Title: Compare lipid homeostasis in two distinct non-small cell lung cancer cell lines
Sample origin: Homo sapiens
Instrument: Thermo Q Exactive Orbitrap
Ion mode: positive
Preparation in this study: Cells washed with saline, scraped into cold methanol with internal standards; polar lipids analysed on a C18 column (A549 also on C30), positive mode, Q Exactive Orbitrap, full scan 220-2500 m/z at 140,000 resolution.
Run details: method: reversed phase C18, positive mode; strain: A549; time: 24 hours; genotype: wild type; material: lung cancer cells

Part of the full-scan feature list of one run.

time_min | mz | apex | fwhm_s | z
1.13 | 864.757 | 3.3e6 | 6 | -
1.13 | 808.796 | 3.1e6 | 7 | -
1.13 | 446.868 | 3.1e6 | 7 | -
1.13 | 722.798 | 3.1e6 | 6 | -
1.13 | 458.848 | 2.7e6 | 7 | -
1.13 | 866.755 | 2.4e6 | 6 | -
1.13 | 528.871 | 2.2e6 | 7 | -
1.13 | 470.912 | 2.0e6 | 7 | -
1.13 | 230.938 | 1.9e6 | 7 | -
1.13 | 862.759 | 1.9e6 | 4 | -
1.13 | 900.669 | 1.8e6 | 5 | -
1.13 | 400.889 | 1.8e6 | 7 | -
1.13 | 682.810 | 1.8e6 | 6 | -
1.13 | 518.804 | 1.7e6 | 6 | -
1.13 | 600.807 | 1.7e6 | 6 | -
1.13 | 946.760 | 1.7e6 | 6 | -
1.13 | 658.766 | 1.6e6 | 6 | -
1.13 | 740.769 | 1.5e6 | 6 | -
1.13 | 924.713 | 1.5e6 | 4 | -
1.13 | 798.728 | 1.5e6 | 4 | -
1.13 | 868.752 | 1.5e6 | 4 | -
1.13 | 838.714 | 1.5e6 | 4 | -
1.13 | 716.725 | 1.4e6 | 5 | -
1.13 | 598.810 | 1.4e6 | 5 | -
1.13 | 516.807 | 1.2e6 | 5 | -
1.13 | 902.667 | 1.2e6 | 3 | -
1.13 | 856.687 | 1.2e6 | 3 | -
1.13 | 636.719 | 1.1e6 | 5 | -
1.13 | 462.842 | 1.1e6 | 5 | -
1.13 | 982.673 | 1.1e6 | 3 | -
1.13 | 980.673 | 1.0e6 | 3 | -
1.13 | 246.095 | 1.0e6 | 6 | -
1.13 | 684.808 | 1.0e6 | 4 | -
1.13 | 738.772 | 1.0e6 | 4 | -
1.13 | 882.730 | 1.0e6 | 5 | -
1.13 | 858.685 | 9.7e5 | 3 | -
1.13 | 602.804 | 9.6e5 | 6 | -
1.13 | 376.845 | 9.5e5 | 4 | -
1.13 | 574.766 | 9.5e5 | 5 | -
1.13 | 454.900 | 9.5e5 | 7 | -
1.13 | 926.712 | 8.9e5 | 3 | -
1.13 | 520.801 | 8.7e5 | 4 | -
1.13 | 1006.719 | 8.4e5 | 3 | -
1.13 | 676.865 | 8.3e5 | 6 | -
1.13 | 1040.631 | 8.2e5 | 3 | -
1.13 | 318.886 | 7.8e5 | 5 | -
1.13 | 824.770 | 7.6e5 | 4 | -
1.13 | 670.831 | 7.4e5 | 3 | -
1.13 | 313.126 | 5.3e5 | 4 | -
1.15 | 668.833 | 3.0e6 | 7 | -
1.15 | 888.802 | 2.9e6 | 6 | -
1.15 | 460.845 | 2.8e6 | 7 | -
1.15 | 804.801 | 2.6e6 | 7 | -
1.15 | 371.020 | 2.6e6 | 7 | -
1.15 | 610.875 | 2.4e6 | 6 | -
1.15 | 437.049 | 2.3e6 | 7 | -
1.15 | 298.025 | 2.3e6 | 7 | -
1.15 | 535.027 | 2.0e6 | 6 | -
1.15 | 540.851 | 1.9e6 | 7 | -
1.15 | 207.014 | 1.9e6 | 7 | -
1.15 | 595.975 | 1.8e6 | 4 | -
1.15 | 886.804 | 1.7e6 | 6 | -
1.15 | 542.848 | 1.7e6 | 7 | -
1.15 | 822.772 | 1.6e6 | 5 | -
1.15 | 402.886 | 1.4e6 | 7 | -
1.15 | 948.759 | 1.3e6 | 5 | -
1.15 | 452.903 | 1.2e6 | 7 | -
1.15 | 800.725 | 1.2e6 | 4 | -
1.15 | 742.767 | 1.2e6 | 4 | -
1.15 | 880.730 | 1.2e6 | 5 | -
1.15 | 513.972 | 1.1e6 | 5 | -
1.15 | 728.789 | 1.1e6 | 4 | -
1.15 | 273.043 | 1.0e6 | 7 | -
1.15 | 302.074 | 1.0e6 | 3 | -
1.15 | 331.002 | 9.8e5 | 7 | -
1.15 | 305.084 | 9.5e5 | 3 | -
1.15 | 734.824 | 8.7e5 | 4 | -
1.15 | 226.045 | 8.7e5 | 11 | -
1.15 | 1004.718 | 8.6e5 | 3 | -
1.15 | 633.927 | 8.1e5 | 5 | -
1.15 | 342.030 | 8.1e5 | 7 | -
1.15 | 674.869 | 7.9e5 | 4 | -
1.15 | 944.761 | 7.6e5 | 3 | -
1.15 | 892.798 | 6.8e5 | 3 | -
1.16 | 302.019 | 3.5e6 | 8 | -
1.16 | 683.059 | 2.6e6 | 7 | 1
1.16 | 617.030 | 2.5e6 | 6 | -
1.16 | 497.998 | 2.3e6 | 7 | -
1.16 | 764.814 | 1.9e6 | 7 | -
1.16 | 624.852 | 1.7e6 | 7 | -
1.16 | 890.799 | 1.7e6 | 6 | -
1.16 | 765.062 | 1.5e6 | 5 | -
1.16 | 662.004 | 1.4e6 | 7 | -
1.16 | 295.025 | 1.4e6 | 7 | -
1.16 | 847.066 | 1.4e6 | 3 | -
1.16 | 970.805 | 1.3e6 | 5 | -
1.16 | 914.844 | 1.3e6 | 4 | -
1.16 | 309.947 | 1.3e6 | 7 | -
1.16 | 328.954 | 1.2e6 | 7 | -
1.16 | 213.022 | 1.2e6 | 7 | -
1.16 | 680.813 | 1.1e6 | 6 | -
1.16 | 462.032 | 1.1e6 | 7 | -
1.16 | 534.906 | 1.0e6 | 6 | -
1.16 | 820.775 | 1.0e6 | 3 | -
1.16 | 744.008 | 1.0e6 | 6 | -
1.16 | 904.776 | 9.8e5 | 4 | -
1.16 | 299.009 | 9.5e5 | 7 | -
1.16 | 415.995 | 9.4e5 | 7 | -
1.16 | 1028.764 | 9.3e5 | 3 | -
1.16 | 541.035 | 8.9e5 | 7 | -
1.16 | 251.989 | 8.6e5 | 6 | -
1.16 | 758.868 | 8.4e5 | 4 | -
1.16 | 968.806 | 8.3e5 | 3 | -
1.16 | 972.802 | 7.9e5 | 4 | -
1.16 | 531.912 | 7.7e5 | 6 | -
1.16 | 699.032 | 7.6e5 | 6 | -
1.16 | 826.012 | 7.5e5 | 6 | -
1.16 | 840.872 | 7.4e5 | 3 | -
1.16 | 560.007 | 6.6e5 | 7 | -
1.16 | 626.849 | 6.2e5 | 4 | -
1.17 | 326.056 | 3.4e6 | 7 | -
1.17 | 912.846 | 3.1e6 | 6 | -
1.17 | 564.896 | 2.7e6 | 7 | -
1.17 | 276.902 | 2.5e6 | 8 | -
1.17 | 774.882 | 2.1e6 | 7 | -
1.17 | 544.035 | 2.0e6 | 6 | -
1.17 | 910.848 | 1.9e6 | 6 | -
1.17 | 692.878 | 1.8e6 | 7 | -
1.17 | 622.854 | 1.8e6 | 7 | -
1.17 | 856.886 | 1.7e6 | 5 | -
1.17 | 572.065 | 1.6e6 | 7 | -
1.17 | 278.899 | 1.4e6 | 7 | -
1.17 | 762.816 | 1.4e6 | 5 | -
1.17 | 846.817 | 1.3e6 | 6 | -
1.17 | 994.850 | 1.2e6 | 3 | -
1.17 | 552.916 | 1.2e6 | 7 | -
1.17 | 342.931 | 1.1e6 | 8 | -
1.17 | 634.919 | 1.1e6 | 6 | -
1.17 | 844.818 | 1.0e6 | 5 | -
1.17 | 1089.030 | 9.4e5 | 5 | -
1.17 | 928.820 | 9.0e5 | 5 | -
1.17 | 324.040 | 9.0e5 | 7 | -
1.17 | 766.812 | 8.9e5 | 5 | -
1.17 | 490.062 | 8.8e5 | 8 | -
1.17 | 848.815 | 8.7e5 | 5 | -
1.17 | 390.051 | 8.3e5 | 7 | -
1.17 | 756.872 | 8.2e5 | 4 | -
1.17 | 1016.896 | 8.2e5 | 3 | -
1.17 | 592.865 | 7.9e5 | 5 | -
1.17 | 316.027 | 7.7e5 | 5 | -
1.17 | 388.909 | 7.6e5 | 5 | -
1.17 | 564.005 | 7.6e5 | 6 | -
1.17 | 486.887 | 6.1e5 | 3 | -
1.17 | 554.964 | 5.9e5 | 5 | -
1.19 | 1007.027 | 3.0e6 | 6 | 1
1.19 | 484.890 | 2.9e6 | 7 | -
1.19 | 476.947 | 2.9e6 | 7 | -
1.19 | 646.898 | 2.8e6 | 6 | -
1.19 | 728.901 | 2.5e6 | 5 | -
1.19 | 558.950 | 2.3e6 | 7 | -
1.19 | 934.893 | 2.3e6 | 4 | -
1.19 | 730.900 | 2.1e6 | 5 | -
1.19 | 788.857 | 2.0e6 | 6 | -
1.19 | 958.937 | 1.9e6 | 5 | -
1.19 | 566.893 | 1.9e6 | 7 | -
1.19 | 812.902 | 1.8e6 | 5 | -
1.19 | 704.857 | 1.8e6 | 6 | -
1.19 | 786.860 | 1.7e6 | 7 | -
1.19 | 706.855 | 1.6e6 | 7 | -
1.19 | 870.861 | 1.5e6 | 6 | -
1.19 | 394.944 | 1.4e6 | 7 | -
1.19 | 555.957 | 1.4e6 | 7 | -
1.19 | 960.935 | 1.4e6 | 4 | -
1.19 | 548.028 | 1.3e6 | 7 | -
1.19 | 782.913 | 1.3e6 | 4 | -
1.19 | 698.913 | 1.3e6 | 5 | -
1.19 | 868.862 | 1.3e6 | 6 | -
1.19 | 716.924 | 1.2e6 | 4 | -
1.19 | 894.906 | 1.1e6 | 4 | -
1.19 | 700.909 | 1.1e6 | 4 | -
1.19 | 798.927 | 1.1e6 | 3 | -
1.19 | 616.910 | 1.0e6 | 6 | -
1.19 | 637.960 | 8.6e5 | 5 | -
1.19 | 552.966 | 8.3e5 | 4 | -
1.19 | 1022.999 | 7.8e5 | 7 | -
1.19 | 790.042 | 6.2e5 | 5 | -
1.19 | 466.025 | 6.1e5 | 6 | -
1.20 | 810.904 | 2.7e6 | 4 | -
1.20 | 590.938 | 2.1e6 | 6 | -
1.20 | 640.953 | 2.1e6 | 6 | -
1.20 | 804.960 | 2.1e6 | 5 | -
1.20 | 426.931 | 2.1e6 | 7 | -
1.20 | 982.982 | 2.0e6 | 5 | -
1.20 | 722.957 | 1.9e6 | 5 | -
1.20 | 936.892 | 1.9e6 | 6 | -
1.20 | 648.896 | 1.8e6 | 7 | -
1.20 | 780.916 | 1.7e6 | 5 | -
1.20 | 754.945 | 1.5e6 | 3 | -
1.20 | 892.906 | 1.3e6 | 5 | -
1.20 | 495.008 | 1.3e6 | 7 | -
1.20 | 617.984 | 1.3e6 | 5 | -
1.20 | 562.037 | 1.1e6 | 5 | -
1.20 | 644.039 | 1.0e6 | 6 | -
1.20 | 940.996 | 1.0e6 | 7 | -
1.20 | 1064.985 | 1.0e6 | 4 | -
1.20 | 530.018 | 1.0e6 | 6 | -
1.20 | 473.954 | 9.9e5 | 6 | -
1.20 | 630.030 | 9.1e5 | 5 | -
1.20 | 492.922 | 9.0e5 | 4 | -
1.20 | 801.966 | 8.7e5 | 3 | -
1.20 | 918.952 | 8.5e5 | 3 | -
1.20 | 440.908 | 8.5e5 | 5 | -
1.20 | 478.944 | 8.4e5 | 6 | -
1.20 | 642.950 | 8.3e5 | 3 | -
1.20 | 719.963 | 8.1e5 | 3 | -
1.20 | 741.017 | 7.6e5 | 3 | -
1.20 | 626.037 | 7.4e5 | 7 | -
1.20 | 886.963 | 7.3e5 | 5 | -
1.20 | 574.925 | 7.2e5 | 3 | -
1.20 | 724.953 | 7.1e5 | 3 | -
1.20 | 612.020 | 6.7e5 | 4 | -
1.20 | 993.010 | 6.4e5 | 4 | -
1.20 | 480.033 | 6.1e5 | 4 | -
1.20 | 808.046 | 5.9e5 | 4 | -
1.20 | 435.970 | 5.7e5 | 5 | -
1.20 | 422.075 | 5.6e5 | 6 | -
1.20 | 231.747 | 5.2e5 | 5 | -
1.21 | 834.948 | 2.9e6 | 5 | 1
1.21 | 858.993 | 2.8e6 | 7 | 1
1.21 | 586.081 | 2.7e6 | 8 | 1
1.21 | 747.001 | 2.6e6 | 5 | -
1.21 | 504.078 | 2.0e6 | 8 | -
1.21 | 829.005 | 2.0e6 | 6 | -
1.21 | 577.011 | 1.9e6 | 6 | 1
1.21 | 542.018 | 1.8e6 | 5 | -
1.21 | 328.035 | 1.8e6 | 8 | -
1.21 | 668.084 | 1.8e6 | 6 | -
1.21 | 460.015 | 1.7e6 | 5 | -
1.21 | 620.046 | 1.7e6 | 4 | -
1.21 | 284.009 | 1.7e6 | 7 | -
1.21 | 642.029 | 1.6e6 | 6 | -
1.21 | 672.941 | 1.6e6 | 4 | -
1.21 | 532.005 | 1.6e6 | 6 | -
1.21 | 214.006 | 1.5e6 | 13 | -
1.21 | 296.009 | 1.5e6 | 7 | -
1.21 | 916.951 | 1.4e6 | 4 | -
1.21 | 522.911 | 1.4e6 | 5 | -
1.21 | 596.001 | 1.4e6 | 5 | -
1.21 | 450.002 | 1.3e6 | 7 | -
1.21 | 374.054 | 1.1e6 | 7 | -
1.21 | 538.043 | 9.6e5 | 5 | -
1.21 | 520.054 | 9.5e5 | 8 | -
1.21 | 614.009 | 9.2e5 | 5 | -
1.21 | 314.020 | 9.1e5 | 6 | -
1.21 | 336.985 | 9.0e5 | 7 | -
1.21 | 396.019 | 8.0e5 | 8 | -
1.21 | 210.050 | 7.9e5 | 6 | -
1.21 | 984.980 | 7.7e5 | 3 | -
1.21 | 724.033 | 7.5e5 | 5 | -
1.21 | 624.021 | 7.4e5 | 3 | -
1.21 | 604.914 | 7.4e5 | 5 | -
1.21 | 654.068 | 7.2e5 | 7 | -
1.21 | 574.044 | 7.1e5 | 8 | -
1.21 | 911.007 | 6.8e5 | 4 | -
1.21 | 453.978 | 6.5e5 | 3 | -
1.21 | 560.948 | 6.1e5 | 4 | -
1.21 | 513.998 | 5.7e5 | 5 | -
1.21 | 699.988 | 5.5e5 | 3 | -
1.21 | 686.916 | 5.1e5 | 3 | -
1.21 | 474.992 | 4.8e5 | 5 | -
1.23 | 300.946 | 3.4e6 | 7 | -
1.23 | 202.969 | 2.9e6 | 8 | -
1.23 | 464.952 | 2.7e6 | 7 | -
1.23 | 516.966 | 2.3e6 | 6 | 1
1.23 | 628.958 | 1.9e6 | 7 | -
1.23 | 638.999 | 1.7e6 | 5 | -
1.23 | 456.040 | 1.7e6 | 8 | -
1.23 | 270.956 | 1.6e6 | 7 | -
1.23 | 598.969 | 1.4e6 | 6 | 1
1.23 | 556.995 | 1.4e6 | 6 | 1
1.23 | 784.978 | 1.3e6 | 5 | -
1.23 | 721.001 | 1.3e6 | 5 | -
1.23 | 434.962 | 1.1e6 | 6 | -
1.23 | 710.960 | 1.1e6 | 7 | -
1.23 | 456.966 | 1.0e6 | 5 | -
1.23 | 382.949 | 1.0e6 | 5 | -
1.23 | 680.971 | 9.4e5 | 4 | -
1.23 | 560.027 | 9.3e5 | 5 | -
1.23 | 285.996 | 8.6e5 | 8 | -
1.23 | 218.943 | 7.6e5 | 4 | -
1.23 | 555.000 | 6.1e5 | 4 | -
1.23 | 344.009 | 5.5e5 | 4 | -
1.23 | 299.983 | 4.8e5 | 4 | -
1.24 | 556.049 | 3.5e6 | 6 | -
1.24 | 531.002 | 2.3e6 | 6 | -
1.24 | 292.959 | 1.9e6 | 6 | -
1.24 | 638.052 | 1.9e6 | 7 | 1
1.24 | 538.969 | 1.6e6 | 5 | -
1.24 | 472.997 | 1.4e6 | 6 | -
1.24 | 344.984 | 1.4e6 | 8 | -
1.24 | 356.046 | 1.4e6 | 9 | -
1.24 | 390.994 | 1.3e6 | 8 | -
1.24 | 702.975 | 1.3e6 | 5 | -
1.24 | 613.006 | 1.3e6 | 6 | -
1.24 | 390.011 | 1.3e6 | 8 | -
1.24 | 478.022 | 1.2e6 | 7 | -
1.24 | 620.971 | 1.1e6 | 5 | -
1.24 | 368.029 | 9.0e5 | 7 | -
1.24 | 720.055 | 9.0e5 | 6 | -
1.24 | 300.967 | 6.9e5 | 6 | -
1.24 | 508.990 | 6.1e5 | 6 | -
1.24 | 866.982 | 5.6e5 | 4 | -
1.24 | 696.957 | 5.5e5 | 4 | -
1.24 | 803.005 | 5.2e5 | 4 | -
1.24 | 590.993 | 5.0e5 | 4 | -
1.24 | 628.980 | 4.5e5 | 4 | -
1.24 | 207.033 | 4.1e5 | 10 | -
1.24 | 488.971 | 4.1e5 | 3 | -
1.24 | 636.945 | 3.6e5 | 3 | -
1.24 | 316.920 | 3.5e5 | 3 | -
1.24 | 516.988 | 3.2e5 | 3 | -
1.26 | 226.988 | 3.0e6 | 8 | -
1.26 | 392.043 | 1.8e6 | 8 | -
1.26 | 242.962 | 1.5e6 | 6 | -
1.26 | 546.977 | 7.3e5 | 5 | -
1.26 | 308.933 | 7.1e5 | 5 | -
1.26 | 374.962 | 5.8e5 | 5 | -
1.26 | 490.020 | 5.7e5 | 4 | -
1.26 | 572.024 | 5.3e5 | 4 | -
1.26 | 460.031 | 4.0e5 | 3 | -
1.26 | 554.943 | 3.9e5 | 4 | -
1.26 | 657.123 | 3.4e5 | 4 | -
1.26 | 472.940 | 3.0e5 | 4 | -
1.26 | 408.017 | 2.8e5 | 4 | -
1.26 | 334.086 | 2.3e5 | 4 | -
1.27 | 326.014 | 8.0e5 | 6 | -
1.27 | 346.047 | 6.6e5 | 10 | 1
1.27 | 262.982 | 6.1e5 | 8 | -
1.27 | 360.959 | 4.1e5 | 4 | -
1.27 | 329.007 | 2.7e5 | 4 | -
1.27 | 679.106 | 2.5e5 | 3 | -
1.28 | 635.142 | 4.8e5 | 7 | 1
1.28 | 432.036 | 4.0e5 | 4 | -
1.28 | 674.151 | 3.0e5 | 7 | -
1.28 | 498.009 | 2.8e5 | 3 | -
1.28 | 360.047 | 2.7e5 | 5 | -
1.28 | 514.040 | 2.4e5 | 3 | -
1.28 | 637.149 | 2.3e5 | 6 | -
1.28 | 222.988 | 2.3e5 | 4 | -
1.31 | 244.011 | 9.5e5 | 6 | -
1.31 | 613.160 | 7.6e5 | 9 | 1
1.31 | 374.107 | 6.8e5 | 3 | -
1.31 | 268.030 | 5.1e5 | 4 | -
1.31 | 338.066 | 4.7e5 | 12 | 1
1.31 | 381.114 | 4.6e5 | 4 | -
1.31 | 396.089 | 3.6e5 | 4 | 1
1.31 | 359.132 | 3.6e5 | 3 | -
1.31 | 322.070 | 3.2e5 | 11 | 1
1.31 | 615.167 | 3.2e5 | 9 | 1
1.31 | 354.097 | 2.7e5 | 9 | -
1.31 | 427.096 | 2.4e5 | 10 | 1
1.31 | 213.075 | 2.3e5 | 3 | -
1.33 | 222.030 | 2.9e6 | 9 | 1
1.33 | 389.122 | 5.2e5 | 6 | -
1.33 | 307.084 | 4.2e5 | 9 | 2
1.34 | 358.185 | 5.2e5 | 7 | -
1.37 | 246.170 | 1.2e6 | 4 | 1
1.37 | 367.140 | 9.5e5 | 7 | 1
1.37 | 210.051 | 6.8e5 | 5 | 1
1.37 | 226.024 | 3.5e5 | 5 | 1
1.37 | 243.053 | 3.0e5 | 5 | 1
1.37 | 227.079 | 2.6e5 | 6 | 1
1.39 | 303.114 | 1.5e6 | 6 | 1
1.40 | 319.109 | 3.8e5 | 6 | 1
1.55 | 282.042 | 2.4e5 | 96 | -
1.62 | 226.142 | 2.4e5 | 8 | 1
1.82 | 404.162 | 7.9e5 | 79 | -
2.71 | 233.079 | 2.4e5 | 16 | -
3.00 | 266.173 | 1.3e6 | 19 | 1
3.00 | 244.191 | 2.3e5 | 19 | 1
3.01 | 226.180 | 1.1e6 | 19 | -
3.46 | 300.062 | 1.5e6 | 264 | -
4.03 | 437.299 | 3.8e5 | 9 | 1
4.04 | 397.306 | 6.8e5 | 9 | 1
4.04 | 372.163 | 2.3e5 | 57 | -
4.08 | 458.200 | 3.8e5 | 31 | -
4.15 | 353.186 | 3.3e5 | 6 | 1
4.16 | 331.205 | 7.9e5 | 5 | 1
4.20 | 219.048 | 2.9e5 | 6 | -
4.33 | 480.244 | 4.9e5 | 17 | 1
4.35 | 463.217 | 2.4e5 | 17 | -
4.40 | 261.110 | 4.7e5 | 7 | -
4.42 | 294.204 | 3.9e5 | 5 | 1
4.42 | 254.212 | 2.5e5 | 5 | 1
4.47 | 566.281 | 1.1e6 | 14 | -
4.49 | 567.284 | 3.3e5 | 14 | 1
4.51 | 277.180 | 4.7e5 | 5 | 1
4.52 | 299.161 | 3.0e5 | 6 | 1
4.52 | 317.172 | 8.1e5 | 6 | 1
4.57 | 282.204 | 1.4e6 | 7 | 1
